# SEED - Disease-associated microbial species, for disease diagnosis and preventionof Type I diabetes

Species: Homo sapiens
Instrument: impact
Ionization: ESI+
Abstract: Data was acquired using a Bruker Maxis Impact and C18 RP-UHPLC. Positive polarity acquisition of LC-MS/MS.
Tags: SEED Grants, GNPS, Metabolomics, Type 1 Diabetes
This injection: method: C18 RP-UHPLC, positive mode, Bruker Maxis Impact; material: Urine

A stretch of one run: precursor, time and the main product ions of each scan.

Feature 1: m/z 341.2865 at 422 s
#mass | height
95.0919 | 6
105.0394 | 174
106.0432 | 9
163.0856 | 194
164.0900 | 22
207.0669 | 6
321.2242 | 6
339.2446 | 35
341.2864 | 999

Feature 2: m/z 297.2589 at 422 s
#mass | height
79.0595 | 130
81.0748 | 312
93.0755 | 202
95.0912 | 643
107.0922 | 152
109.1078 | 325
121.1075 | 151
135.1254 | 187
153.1366 | 141
155.1522 | 189
169.1324 | 743
169.1681 | 340
183.1484 | 999
251.2508 | 184

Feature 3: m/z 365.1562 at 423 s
#mass | height
71.0899 | 20
89.0621 | 22
109.1091 | 24
119.0102 | 18
215.0405 | 23
243.1123 | 99
251.0959 | 25
275.1715 | 18
353.2163 | 49
363.2649 | 37
365.1558 | 999

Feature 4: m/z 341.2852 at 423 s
#mass | height
93.0761 | 6
95.0910 | 6
105.0398 | 181
106.0421 | 7
107.0905 | 6
109.1080 | 5
121.1084 | 5
163.0852 | 212
164.0885 | 15
183.1467 | 5
245.0775 | 5
264.2847 | 5
339.2343 | 23
341.2852 | 999

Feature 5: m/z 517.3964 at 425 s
#mass | height
133.0934 | 11
177.1222 | 7
449.2796 | 10
515.3476 | 14
515.3873 | 9
517.3975 | 999

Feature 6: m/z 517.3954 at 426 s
#mass | height
85.1052 | 5
89.0647 | 14
133.0932 | 12
177.1227 | 7
449.2809 | 5
515.3428 | 12
515.3858 | 10
517.3972 | 999

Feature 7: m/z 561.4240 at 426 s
#mass | height
89.0639 | 11
133.0924 | 15
144.0853 | 6
177.1221 | 10
221.1511 | 5
558.3627 | 6
559.3715 | 13
561.4253 | 999

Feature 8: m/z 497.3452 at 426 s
#mass | height
85.1070 | 13
89.0650 | 36
133.0938 | 47
144.0853 | 17
155.0196 | 14
177.1228 | 29
241.2295 | 74
433.2134 | 20
449.2806 | 25
477.3192 | 15
494.3365 | 111
494.8387 | 75
495.3353 | 55
497.3455 | 999

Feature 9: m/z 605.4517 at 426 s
#mass | height
89.0644 | 14
133.0928 | 24
144.0858 | 8
177.1230 | 12
233.0895 | 11
261.1250 | 8
365.1551 | 17
382.1179 | 7
602.2384 | 113
602.3945 | 74
602.8982 | 51
603.2418 | 39
603.4016 | 40
605.4537 | 999

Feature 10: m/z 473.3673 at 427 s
#mass | height
89.0651 | 7
133.0935 | 13
177.1218 | 5
357.2526 | 6
470.2694 | 10
471.3203 | 10
471.3528 | 11
473.3699 | 999

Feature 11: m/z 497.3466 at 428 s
#mass | height
85.1061 | 13
89.0650 | 37
133.0942 | 37
144.0849 | 17
166.1009 | 13
177.1228 | 25
241.2287 | 50
289.1780 | 12
319.1532 | 13
339.2396 | 12
494.3361 | 103
494.8372 | 75
495.3416 | 54
497.3462 | 999

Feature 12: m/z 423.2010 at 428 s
#mass | height
89.0649 | 42
301.1580 | 256
302.1597 | 51
321.2263 | 83
339.2397 | 509
340.2420 | 55
353.2199 | 70
357.2514 | 365
358.2552 | 44
371.2319 | 101
375.2621 | 124
420.3032 | 333
421.3032 | 87
423.2009 | 999

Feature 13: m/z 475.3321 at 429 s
#mass | height
89.0651 | 19
133.0932 | 29
165.1009 | 11
177.1232 | 16
289.1778 | 11
472.3244 | 110
472.8256 | 87
473.3695 | 999
475.3324 | 638

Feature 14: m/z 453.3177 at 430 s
#mass | height
85.1057 | 20
89.0646 | 27
133.0944 | 31
177.1214 | 28
233.0815 | 27
241.2300 | 34
251.0946 | 36
275.1254 | 29
277.1107 | 23
428.2930 | 34
450.3093 | 308
450.8104 | 229
451.3120 | 94
453.3177 | 999

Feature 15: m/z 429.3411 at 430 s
#mass | height
161.1424 | 11
207.0658 | 14
251.0955 | 22
271.2212 | 44
277.1110 | 21
321.2257 | 33
339.2395 | 155
340.2431 | 65
357.2505 | 101
358.2548 | 40
375.2612 | 22
406.2808 | 14
427.3300 | 14
429.3413 | 999

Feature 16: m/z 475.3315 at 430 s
#mass | height
85.1057 | 13
89.0652 | 43
133.0939 | 41
144.0854 | 19
177.1218 | 29
251.0925 | 13
277.1122 | 13
289.1786 | 16
333.2064 | 20
450.3102 | 19
472.3221 | 216
472.8230 | 135
473.3687 | 999
475.3313 | 992

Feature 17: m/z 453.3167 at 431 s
#mass | height
89.0648 | 50
133.0942 | 44
177.1246 | 24
207.0640 | 22
233.0842 | 25
241.2297 | 28
251.0933 | 29
275.1241 | 28
277.1105 | 36
450.3081 | 366
450.8104 | 241
451.3094 | 90
451.8158 | 22
453.3172 | 999

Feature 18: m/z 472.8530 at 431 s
#mass | height
85.1067 | 293
89.0649 | 729
133.0934 | 999
144.0856 | 364
177.1222 | 672
251.0932 | 346
277.1107 | 394
333.2078 | 298
339.2396 | 634
357.2516 | 520
375.2162 | 357
450.3109 | 444
470.3571 | 320
471.3232 | 535

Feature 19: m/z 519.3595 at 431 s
#mass | height
85.1067 | 11
89.0647 | 30
133.0934 | 38
144.0857 | 15
166.1001 | 12
177.1218 | 32
221.1497 | 17
289.1790 | 9
333.2048 | 13
516.3506 | 118
516.8524 | 68
517.3976 | 536
517.8570 | 10
519.3594 | 999

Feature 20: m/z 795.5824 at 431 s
#mass | height
133.0931 | 7
538.5458 | 10
793.5668 | 18
795.5828 | 999

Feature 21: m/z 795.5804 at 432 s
#mass | height
133.0931 | 6
538.5459 | 11
793.5671 | 14
795.5806 | 999

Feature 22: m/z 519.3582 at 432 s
#mass | height
85.1063 | 12
89.0640 | 29
133.0935 | 53
144.0846 | 21
166.0999 | 12
177.1212 | 23
221.1503 | 11
289.1762 | 10
333.2047 | 15
419.2451 | 10
516.3480 | 108
516.8495 | 73
517.3959 | 334
519.3578 | 999

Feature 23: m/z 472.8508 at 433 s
#mass | height
85.1069 | 265
89.0643 | 653
133.0928 | 999
144.0848 | 267
177.1216 | 458
251.0920 | 317
277.1090 | 256
289.1778 | 183
333.2047 | 231
339.2359 | 150
375.2151 | 156
450.3048 | 299
470.3508 | 233
471.3504 | 384

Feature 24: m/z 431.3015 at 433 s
#mass | height
89.0650 | 46
207.0642 | 49
233.0810 | 44
251.0922 | 67
253.2080 | 31
271.2206 | 93
277.1094 | 71
406.2796 | 56
406.7804 | 47
428.2933 | 458
428.7945 | 389
429.2989 | 157
429.3397 | 999
431.3017 | 578

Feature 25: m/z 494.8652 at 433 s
#mass | height
85.1055 | 330
89.0645 | 657
133.0923 | 999
144.0847 | 327
177.1216 | 604
241.2307 | 213
251.0936 | 194
277.1079 | 253
289.1745 | 229
375.2190 | 183
472.3206 | 198
492.3199 | 343
492.8260 | 193
493.3252 | 198

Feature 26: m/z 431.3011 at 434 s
#mass | height
89.0639 | 54
133.0928 | 39
207.0657 | 46
233.0842 | 45
251.0949 | 97
271.2191 | 40
277.1099 | 86
406.2792 | 64
428.2918 | 596
428.7944 | 537
429.3021 | 201
429.3390 | 999
429.7966 | 38
431.3012 | 591

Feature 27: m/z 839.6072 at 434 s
#mass | height
133.0922 | 8
837.5906 | 10
839.6074 | 999

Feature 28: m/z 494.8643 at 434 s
#mass | height
85.1056 | 244
89.0650 | 851
133.0924 | 999
144.0849 | 234
177.1219 | 533
221.1511 | 204
233.0782 | 179
241.2304 | 236
251.0923 | 349
277.1127 | 176
289.1739 | 247
333.2024 | 230
375.2166 | 183
492.3185 | 253

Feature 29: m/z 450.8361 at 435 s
#mass | height
85.1049 | 256
89.0641 | 999
133.0941 | 784
177.1218 | 462
207.0637 | 472
233.0815 | 389
251.0918 | 581
277.1095 | 437
289.1782 | 239
321.1374 | 305
365.1654 | 330
375.2146 | 184
428.2965 | 493
428.7870 | 290

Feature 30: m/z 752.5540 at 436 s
#mass | height
751.5511 | 999
752.5548 | 337

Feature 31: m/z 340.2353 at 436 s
#mass | height
105.0394 | 116
161.0736 | 85
163.0362 | 77
163.0837 | 105
181.0484 | 86
189.0544 | 79
207.0648 | 275
227.1150 | 105
233.0818 | 193
251.0930 | 306
277.1094 | 233
318.2226 | 109
321.1384 | 105
340.2363 | 999

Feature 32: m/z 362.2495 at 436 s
#mass | height
161.0744 | 59
163.0366 | 54
163.0823 | 46
181.0470 | 69
183.0875 | 44
189.0506 | 61
207.0630 | 185
233.0822 | 155
251.0930 | 214
271.1433 | 50
277.1081 | 165
321.1369 | 90
340.2395 | 111
362.2501 | 999

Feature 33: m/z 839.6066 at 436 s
#mass | height
133.0932 | 10
837.5907 | 17
839.6076 | 999

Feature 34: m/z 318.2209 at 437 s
#mass | height
145.0242 | 89
161.0735 | 125
163.0357 | 149
181.0457 | 96
183.0864 | 100
189.0535 | 132
205.1030 | 150
207.0638 | 349
227.1151 | 116
233.0813 | 242
251.0926 | 382
277.1095 | 220
296.2065 | 135
318.2209 | 999

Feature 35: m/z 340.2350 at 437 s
#mass | height
105.0392 | 146
161.0737 | 75
163.0353 | 103
163.0829 | 87
181.0471 | 80
183.0874 | 100
189.0520 | 73
207.0639 | 222
233.0798 | 190
251.0926 | 245
277.1084 | 234
318.2231 | 100
321.1393 | 102
340.2358 | 999

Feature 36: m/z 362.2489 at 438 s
#mass | height
161.0723 | 67
163.0377 | 82
163.0843 | 69
189.0538 | 74
207.0636 | 165
227.1162 | 40
233.0831 | 140
249.1289 | 51
251.0928 | 179
271.1437 | 64
277.1091 | 194
321.1397 | 90
340.2365 | 126
362.2497 | 999

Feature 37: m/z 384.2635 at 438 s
#mass | height
163.0364 | 39
183.0856 | 39
189.0532 | 47
207.0648 | 110
227.1151 | 33
233.0787 | 92
251.0925 | 176
277.1089 | 164
293.1563 | 34
321.1376 | 61
362.2510 | 119
362.7549 | 40
365.1674 | 33
384.2635 | 999

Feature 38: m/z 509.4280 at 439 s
#mass | height
71.0891 | 106
85.1056 | 232
89.0646 | 881
133.0925 | 999
177.1213 | 408
251.0905 | 90
274.1949 | 160
296.2061 | 111
318.2196 | 100
333.2038 | 111
340.2354 | 159
362.2494 | 132
475.3243 | 111
507.3512 | 257

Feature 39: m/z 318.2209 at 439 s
#mass | height
149.0676 | 84
161.0736 | 182
163.0365 | 170
181.0482 | 99
183.0879 | 86
189.0530 | 100
205.1008 | 82
207.0652 | 225
227.1156 | 88
233.0825 | 219
251.0929 | 391
277.1108 | 247
296.2081 | 122
318.2218 | 999

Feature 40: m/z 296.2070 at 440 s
#mass | height
139.0591 | 108
145.0234 | 94
161.0737 | 230
163.0368 | 276
181.0482 | 136
183.0871 | 221
189.0524 | 145
205.1014 | 193
207.0643 | 374
233.0812 | 302
251.0925 | 511
274.1937 | 140
277.1107 | 323
296.2072 | 999

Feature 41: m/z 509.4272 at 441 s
#mass | height
71.0899 | 84
85.1055 | 181
89.0641 | 878
133.0926 | 999
177.1212 | 407
274.1936 | 184
296.2062 | 95
318.2213 | 106
327.2166 | 113
333.2040 | 89
340.2329 | 88
362.2517 | 170
483.3116 | 96
507.3496 | 102

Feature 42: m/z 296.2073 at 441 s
#mass | height
139.0583 | 132
161.0728 | 363
163.0357 | 391
181.0488 | 215
183.0871 | 363
189.0533 | 171
205.1002 | 184
207.0650 | 522
225.0756 | 148
233.0804 | 377
251.0930 | 550
274.1944 | 132
277.1099 | 431
296.2068 | 999

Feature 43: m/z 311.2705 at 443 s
#mass | height
105.0397 | 299
131.0934 | 68
149.0664 | 445
209.1309 | 62
215.0305 | 68
261.1191 | 91
267.0126 | 55
301.2225 | 63
311.2707 | 999

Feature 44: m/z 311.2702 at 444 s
#mass | height
95.0894 | 59
105.0394 | 214
131.0274 | 72
149.0680 | 450
305.1588 | 52
311.2708 | 999

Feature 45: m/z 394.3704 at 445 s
#mass | height
71.0897 | 302
85.1060 | 503
89.0643 | 999
107.0761 | 172
133.0930 | 890
151.1045 | 550
177.1214 | 198
195.1329 | 779
230.1644 | 168
251.0895 | 186
277.1101 | 211
325.2128 | 186
355.2324 | 321
373.2450 | 212

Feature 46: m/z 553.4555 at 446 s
#mass | height
85.1057 | 96
89.0645 | 412
133.0921 | 629
134.0962 | 57
177.1207 | 211
183.2208 | 62
296.2074 | 80
318.2212 | 171
318.7251 | 66
340.2354 | 999
340.7371 | 338
341.2373 | 120
487.3787 | 51
504.3512 | 52

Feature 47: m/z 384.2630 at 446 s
#mass | height
163.0363 | 84
192.9661 | 90
207.0638 | 115
210.9781 | 186
228.9899 | 323
230.1636 | 96
233.0807 | 99
251.0919 | 190
267.0457 | 87
277.1092 | 214
285.0544 | 139
329.0470 | 73
362.2503 | 197
384.2633 | 999

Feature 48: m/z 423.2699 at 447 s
#mass | height
106.9944 | 14
134.9910 | 135
153.0025 | 469
154.0063 | 19
162.9872 | 363
163.9904 | 17
171.0142 | 12
180.9987 | 999
182.0023 | 54
199.0101 | 136
237.0635 | 42
255.0742 | 13
274.1938 | 14
311.1401 | 13

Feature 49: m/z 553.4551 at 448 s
#mass | height
71.0890 | 79
85.1055 | 172
89.0643 | 707
133.0927 | 971
134.0960 | 85
177.1211 | 379
183.2202 | 115
296.2075 | 148
318.2227 | 161
318.7207 | 92
340.2352 | 999
340.7376 | 381
341.2358 | 100
487.3857 | 90

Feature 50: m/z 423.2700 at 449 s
#mass | height
106.9946 | 13
134.9911 | 123
153.0026 | 434
154.0057 | 17
162.9874 | 332
163.9914 | 16
171.0139 | 13
180.9989 | 999
182.0019 | 46
183.0034 | 12
199.0103 | 137
237.0638 | 44
255.0750 | 13
311.1398 | 14

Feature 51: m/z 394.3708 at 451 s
#mass | height
71.0891 | 142
85.1056 | 352
89.0646 | 961
107.0751 | 135
133.0928 | 999
151.1047 | 409
177.1199 | 192
195.1326 | 870
196.1361 | 88
230.1649 | 137
233.0812 | 92
251.0914 | 114
355.2327 | 150
377.3444 | 119

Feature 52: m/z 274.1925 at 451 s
#mass | height
139.0593 | 298
145.0260 | 209
161.0731 | 789
163.0362 | 745
181.0479 | 457
183.0863 | 729
189.0520 | 339
207.0636 | 999
210.9788 | 309
228.9898 | 516
233.0815 | 566
251.0922 | 820
257.0591 | 192
274.1927 | 814

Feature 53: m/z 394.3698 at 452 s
#mass | height
71.0893 | 191
85.1054 | 377
89.0645 | 999
107.0754 | 104
133.0922 | 860
145.1055 | 62
151.1039 | 215
177.1215 | 157
195.1317 | 712
196.1387 | 62
230.1638 | 159
377.3459 | 172
391.2737 | 81
391.7721 | 88

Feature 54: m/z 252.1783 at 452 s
#mass | height
100.9945 | 335
119.0078 | 242
126.0500 | 247
137.0188 | 224
139.0593 | 632
145.0243 | 426
148.0637 | 320
161.0732 | 928
163.0354 | 766
181.0463 | 486
189.0541 | 294
207.0637 | 999
233.0801 | 682
252.1788 | 293

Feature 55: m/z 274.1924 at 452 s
#mass | height
100.9962 | 161
137.0175 | 164
139.0590 | 414
145.0231 | 384
148.0612 | 170
161.0727 | 840
163.0348 | 553
181.0482 | 519
183.0867 | 594
189.0537 | 247
207.0637 | 999
233.0817 | 467
251.0920 | 994
274.1929 | 853

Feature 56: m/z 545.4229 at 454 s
#mass | height
318.2208 | 5
487.3778 | 7
503.3474 | 9
543.4067 | 19
545.4236 | 999

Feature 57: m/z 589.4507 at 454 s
#mass | height
409.3640 | 5
531.4108 | 5
547.3744 | 11
587.4354 | 21
589.4512 | 999

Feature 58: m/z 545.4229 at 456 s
#mass | height
487.3808 | 9
503.3457 | 10
543.4067 | 21
545.4229 | 999

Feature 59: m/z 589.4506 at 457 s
#mass | height
547.3760 | 9
587.4363 | 30
589.4505 | 999

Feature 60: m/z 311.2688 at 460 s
#mass | height
105.0384 | 196
149.0670 | 224
285.1904 | 39
303.1967 | 68
309.3400 | 43
311.2691 | 999
